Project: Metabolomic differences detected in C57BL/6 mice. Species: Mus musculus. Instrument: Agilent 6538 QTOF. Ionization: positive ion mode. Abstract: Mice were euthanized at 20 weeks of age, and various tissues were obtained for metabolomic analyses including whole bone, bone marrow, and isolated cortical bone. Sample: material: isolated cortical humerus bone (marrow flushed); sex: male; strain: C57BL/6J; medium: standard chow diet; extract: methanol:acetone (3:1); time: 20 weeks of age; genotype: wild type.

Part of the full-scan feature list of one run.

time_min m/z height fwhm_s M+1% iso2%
7.97 526.306 1.1e3 15 - -
7.99 114.955 6.0e3 26 - -
7.99 334.841 1.6e3 29 - -
7.99 140.066 1.3e3 11 - -
7.99 202.892 1.2e3 11 - -
8.02 158.092 1.3e3 12 - -
8.02 133.036 1.2e3 8 - -
8.02 565.597 1.2e3 12 125 -
8.02 1521.953 1.1e3 61 - -
8.04 238.997 5.8e3 29 - -
8.04 205.905 3.3e3 119 - -
8.04 322.946 1.7e3 22 - -
8.04 134.891 1.4e3 12 - -
8.04 112.083 1.4e3 10 - -
8.04 338.919 1.4e3 23 - -
8.04 107.070 1.3e3 16 - -
8.06 141.953 6.2e3 191 - -
8.06 223.030 2.7e3 18 - -
8.08 498.930 2.6e3 12 - -
8.08 161.977 1.7e3 27 - -
8.08 499.272 1.5e3 10 - -
8.08 268.040 1.3e3 14 - -
8.08 113.105 1.2e3 18 - -
8.11 496.951 1.4e3 7 - -
8.13 135.102 1.3e3 23 - -
8.15 149.935 1.9e3 54 - -
8.15 114.088 1.9e3 57 - -
8.15 213.104 1.2e3 11 - -
8.17 238.992 4.6e3 12 - -
8.17 532.170 2.3e3 10 - -
8.17 197.891 2.1e3 40 - -
8.17 220.860 2.0e3 26 - -
8.17 292.869 1.5e3 19 - -
8.20 120.964 6.2e3 14 - -
8.20 104.954 1.7e3 49 - -
8.20 324.886 1.4e3 38 - -
8.20 334.847 1.2e3 23 - -
8.22 241.877 1.7e3 34 - -
8.22 134.887 1.4e3 14 - -
8.24 335.860 1.3e3 40 - -
8.27 513.610 3.5e3 7 - -
8.27 139.100 2.9e3 45 - -
8.27 106.062 1.3e3 10 - -
8.29 153.060 3.7e3 14 - -
8.29 513.941 1.6e3 8 - -
8.29 574.124 1.5e3 25 41 -
8.29 242.131 1.5e3 8 - -
8.29 334.841 1.4e3 11 - -
8.29 129.098 1.4e3 26 - -
8.33 120.968 5.7e3 25 - -
8.33 172.856 2.4e3 38 - -
8.36 114.955 5.8e3 63 - -
8.36 133.072 1.5e3 46 - -
8.38 121.964 1.5e3 26 - -
8.38 139.984 1.4e3 29 - -
8.40 243.936 1.2e3 16 - -
8.42 527.951 3.5e3 7 72 -
8.42 254.860 1.4e3 10 - -
8.45 198.125 2.0e3 19 - -
8.45 526.298 1.9e3 7 - -
8.45 193.159 1.4e3 10 - -
8.47 111.940 5.8e3 30 - -
8.47 108.957 5.7e3 140 - -
8.49 112.046 3.6e3 31 - -
8.49 128.956 2.5e3 15 - -
8.49 262.918 1.9e3 157 - -
8.49 158.946 1.8e3 19 - -
8.49 106.062 1.4e3 18 - -
8.49 236.851 1.3e3 19 - -
8.54 116.947 2.5e3 14 - -
8.56 168.111 2.1e3 5 - -
8.58 292.869 2.0e3 8 - -
8.58 186.898 1.2e3 25 - -
8.61 542.627 3.5e3 7 77 -
8.61 541.307 1.3e3 10 - -
8.65 158.959 1.5e3 15 - -
8.65 164.925 1.4e3 11 - -
8.65 179.904 1.4e3 12 - -
8.65 157.891 1.2e3 35 - -
8.65 387.201 1.2e3 18 - -
8.67 197.886 1.7e3 25 - -
8.67 192.908 1.1e3 23 - -
8.70 123.962 6.5e3 26 - -
8.70 111.940 4.7e3 8 - -
8.70 217.097 3.4e3 15 - -
8.70 161.101 1.5e3 8 - -
8.70 168.106 1.5e3 18 - -
8.72 198.121 1.9e3 27 - -
8.74 120.964 5.9e3 18 - -
8.74 147.087 5.8e3 112 - -
8.76 353.263 1.1e3 34 - -
8.81 557.299 3.7e3 8 84 -
8.81 226.158 1.4e3 8 - -
8.81 161.106 1.2e3 8 - -
8.83 212.140 2.7e3 49 - -
8.83 172.861 2.4e3 20 - -
8.83 107.070 1.7e3 14 - -
8.86 158.946 1.9e3 48 - -
8.86 168.111 1.6e3 14 - -
8.86 272.087 1.3e3 11 - -
